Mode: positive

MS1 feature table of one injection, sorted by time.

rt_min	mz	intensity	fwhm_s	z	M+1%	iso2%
16.25	523.505	4.6e1	9	-	-	-
16.25	729.690	3.4e1	5	-	-	-
16.26	563.544	6.9e1	4	-	-	-
16.26	675.659	6.7e1	9	-	-	-
16.26	542.561	6.0e1	5	-	-	-
16.26	430.926	4.4e1	4	-	-	-
16.26	365.118	3.6e1	6	-	-	-
16.26	722.630	2.3e1	8	-	-	-
16.27	635.640	8.5e1	7	-	-	-
16.27	645.616	8.0e1	7	-	-	-
16.27	670.636	7.3e1	5	-	-	-
16.27	532.490	5.8e1	3	-	-	-
16.27	708.732	4.3e1	5	-	-	-
16.27	566.890	3.2e1	4	-	-	-
16.27	447.263	2.2e1	5	-	-	-
16.28	617.591	7.4e1	3	-	-	-
16.28	537.512	6.9e1	5	-	-	-
16.28	659.621	6.1e1	3	-	-	-
16.29	662.669	1.2e2	6	-	-	-
16.29	643.594	5.8e1	5	-	-	-
16.29	484.499	4.9e1	5	-	-	-
16.29	527.245	4.6e1	5	-	-	-
16.29	562.537	1.3e2	12	-	-	-
16.29	522.515	9.9e1	4	-	-	-
16.29	406.341	9.0e1	6	-	-	-
16.29	665.688	6.3e1	5	-	-	-
16.29	629.575	6.2e1	3	-	-	-
16.29	511.494	3.7e1	6	-	-	-
16.30	548.531	1.2e2	5	-	-	-
16.30	674.664	1.2e2	11	-	-	-
16.30	660.650	1.1e2	8	-	-	-
16.30	649.637	8.4e1	8	-	-	-
16.30	623.629	7.8e1	5	-	-	-
16.30	139.995	5.2e1	13	-	-	-
16.30	443.341	3.2e1	6	-	-	-
16.31	624.637	1.2e2	4	-	-	-
16.31	560.522	8.8e1	3	-	-	-
16.31	673.643	6.6e1	5	-	-	-
16.31	599.552	5.9e1	5	-	-	-
16.32	520.492	6.1e1	5	-	-	-
16.32	572.510	5.8e1	5	-	-	-
16.32	760.784	2.8e1	4	-	-	-
16.33	226.960	1.2e2	7	-	-	-
16.33	510.508	9.1e1	3	-	-	-
16.33	647.627	9.0e1	10	-	-	-
16.33	680.692	6.8e1	5	-	-	-
16.33	585.530	4.2e1	4	-	-	-
16.33	695.691	3.6e1	5	-	-	-
16.33	752.711	3.0e1	5	-	-	-
16.33	499.515	2.6e1	4	-	-	-
16.33	140.999	2.4e1	6	-	-	-
16.34	653.664	6.6e1	3	-	-	-
16.34	532.491	6.3e1	4	-	-	-
16.34	184.994	4.4e1	4	-	-	-
16.34	493.445	2.6e1	4	-	-	-
16.35	406.330	8.3e1	2	-	-	-
16.35	740.712	4.1e1	8	-	-	-
16.35	641.565	3.8e1	4	-	-	-
16.35	458.459	1.5e1	5	-	-	-
16.35	670.628	8.3e1	7	-	-	-
16.35	541.560	4.2e1	4	-	-	-
16.35	707.713	3.4e1	5	-	-	-
16.35	313.257	3.2e1	4	-	-	-
16.35	100.512	2.9e1	3	-	-	-
16.35	129.990	2.8e1	6	-	-	-
16.36	577.556	8.5e1	7	-	-	-
16.36	631.578	7.4e1	4	-	-	-
16.36	698.659	5.1e1	9	-	-	-
16.36	655.610	4.4e1	6	-	-	-
16.36	103.958	3.5e1	7	-	-	-
16.36	736.751	2.9e1	4	-	-	-
16.37	678.690	1.2e2	5	-	-	-
16.37	581.589	9.4e1	3	-	-	-
16.37	430.920	6.1e1	3	-	-	-
16.37	486.513	3.5e1	6	-	-	-
16.37	711.638	3.3e1	4	-	-	-
16.37	136.025	2.6e1	3	-	-	-
16.38	540.551	1.2e2	8	-	-	-
16.38	628.594	8.2e1	4	-	-	-
16.38	697.625	4.1e1	3	-	-	-
16.39	626.619	6.7e1	5	-	-	-
16.39	506.483	6.2e1	3	-	-	-
16.39	714.691	5.8e1	6	-	-	-
16.39	265.970	5.8e1	2	-	-	-
16.40	574.543	8.7e1	3	-	-	-
16.40	672.655	7.9e1	5	-	-	-
16.40	699.644	4.9e1	5	-	-	-
16.40	512.517	7.6e1	8	-	-	-
16.40	102.090	2.7e1	4	-	-	-
16.41	616.589	1.2e2	3	-	-	-
16.41	710.672	4.3e1	7	-	-	-
16.41	832.653	3.3e1	2	-	-	-
16.41	783.758	1.8e1	3	-	-	-
16.42	605.591	9.1e1	5	-	-	-
16.42	629.567	6.7e1	3	-	-	-
16.42	687.666	5.0e1	3	-	-	-
16.42	441.357	4.3e1	4	-	-	-
16.42	365.108	3.3e1	3	-	-	-
16.42	147.937	2.2e1	4	-	-	-
16.42	767.709	1.9e1	3	-	-	-
16.43	593.585	1.1e2	6	-	-	-
16.43	649.638	8.6e1	3	-	-	-
16.43	575.527	6.9e1	6	-	-	-
16.43	675.648	6.0e1	5	-	-	-
16.43	703.657	4.1e1	5	-	-	-
16.43	726.695	3.2e1	6	-	-	-
16.44	610.630	1.2e2	4	-	-	-
16.44	595.606	1.0e2	16	-	-	-
16.44	652.680	9.5e1	4	-	-	-
16.44	525.528	5.9e1	4	-	-	-
16.44	535.509	5.9e1	4	-	-	-
16.44	587.541	5.1e1	5	-	-	-
16.44	146.983	4.1e1	7	-	-	-
16.44	764.753	2.5e1	4	-	-	-
16.45	588.559	1.1e2	5	-	-	-
16.45	617.583	7.9e1	5	-	-	-
16.45	520.486	6.1e1	4	-	-	-
16.45	716.700	5.9e1	3	-	-	-
16.45	733.737	2.6e1	5	-	-	-
16.46	661.637	7.4e1	5	-	-	-
16.46	691.693	4.7e1	6	-	-	-
16.46	737.747	2.4e1	3	-	-	-
16.46	662.662	1.2e2	16	-	-	-
16.46	526.522	9.0e1	5	-	-	-
16.46	512.529	7.9e1	6	-	-	-
16.46	549.526	6.9e1	4	-	-	-
16.46	761.757	2.1e1	5	-	-	-
16.47	624.643	1.2e2	8	-	-	-
16.47	591.573	8.6e1	3	-	-	-
16.47	399.296	2.7e1	5	-	-	-
16.48	538.536	1.3e2	12	-	-	-
16.48	536.519	1.2e2	3	-	-	-
16.48	144.988	1.0e2	27	-	-	-
16.48	609.609	9.7e1	10	-	-	-
16.48	579.577	9.6e1	7	-	-	-
16.48	635.625	8.8e1	9	-	-	-
16.48	625.626	6.0e1	5	-	-	-
16.49	522.508	9.6e1	5	-	-	-
16.49	623.623	8.6e1	5	-	-	-
16.49	692.691	7.5e1	11	-	-	-
16.49	670.622	7.1e1	10	-	-	-
16.49	112.016	3.8e1	10	-	-	-
16.49	708.598	2.1e1	2	-	-	-
16.49	685.462	1.6e1	4	-	-	-
16.50	498.507	6.3e1	3	-	-	-
16.50	430.918	5.8e1	3	-	-	-
16.50	732.733	5.7e1	8	-	-	-
16.50	573.515	5.4e1	7	-	-	-
16.50	570.609	4.4e1	6	-	-	-
16.51	610.616	1.1e2	6	-	-	-
16.51	621.611	9.8e1	6	-	-	-
16.51	649.644	9.6e1	9	-	-	-
16.51	158.969	7.9e1	10	-	-	-
16.51	673.641	7.5e1	8	-	-	-
16.51	663.662	7.3e1	5	-	-	-
16.51	657.607	7.0e1	10	-	-	-
16.51	720.725	5.4e1	4	-	-	-
16.51	762.782	2.5e1	4	-	-	-
16.51	186.156	1.8e1	5	-	-	-
16.51	536.530	1.2e2	4	-	-	-
16.51	574.537	1.0e2	7	-	-	-
16.51	644.610	9.5e1	4	-	-	-
16.51	526.538	9.0e1	7	-	-	-
16.51	686.659	6.8e1	7	-	-	-
16.51	627.595	6.3e1	4	-	-	-
16.51	146.990	4.0e1	5	-	-	-
16.51	571.574	3.1e1	4	-	-	-
16.51	598.500	2.7e1	4	-	-	-
16.51	544.450	2.6e1	5	-	-	-
16.52	546.500	7.0e1	9	-	-	-
16.52	542.564	5.5e1	5	-	-	-
16.52	507.473	3.5e1	3	-	-	-
16.52	634.886	3.1e1	4	-	-	-
16.52	731.733	2.7e1	4	-	-	-
16.53	601.544	7.5e1	9	-	-	-
16.53	670.644	6.8e1	14	-	-	-
16.53	600.556	6.7e1	5	-	-	-
16.53	742.703	3.5e1	6	-	-	-
16.54	540.546	9.6e1	11	-	-	-
16.54	686.673	6.2e1	4	-	-	-
16.54	103.957	2.9e1	6	-	-	-
16.54	129.996	2.8e1	4	-	-	-
16.54	685.434	1.9e1	6	-	-	-
16.54	100.510	1.6e1	4	-	-	-
16.55	674.666	9.2e1	4	-	-	-
16.55	534.510	8.1e1	6	-	-	-
16.55	659.631	7.7e1	9	-	-	-
16.55	586.537	7.2e1	6	-	-	-
16.56	644.620	1.0e2	4	-	-	-
16.56	522.515	7.9e1	5	-	-	-
16.56	549.518	6.8e1	8	-	-	-
16.56	514.525	4.7e1	4	-	-	-
16.56	747.758	3.0e1	4	-	-	-
16.57	554.569	1.3e2	10	-	-	-
16.57	650.650	1.2e2	4	-	-	-
16.57	718.717	6.3e1	11	-	-	-
16.57	684.652	6.1e1	7	-	-	-
16.57	682.653	5.7e1	4	-	-	-
16.57	531.460	3.6e1	5	-	-	-
16.57	443.338	3.4e1	6	-	-	-
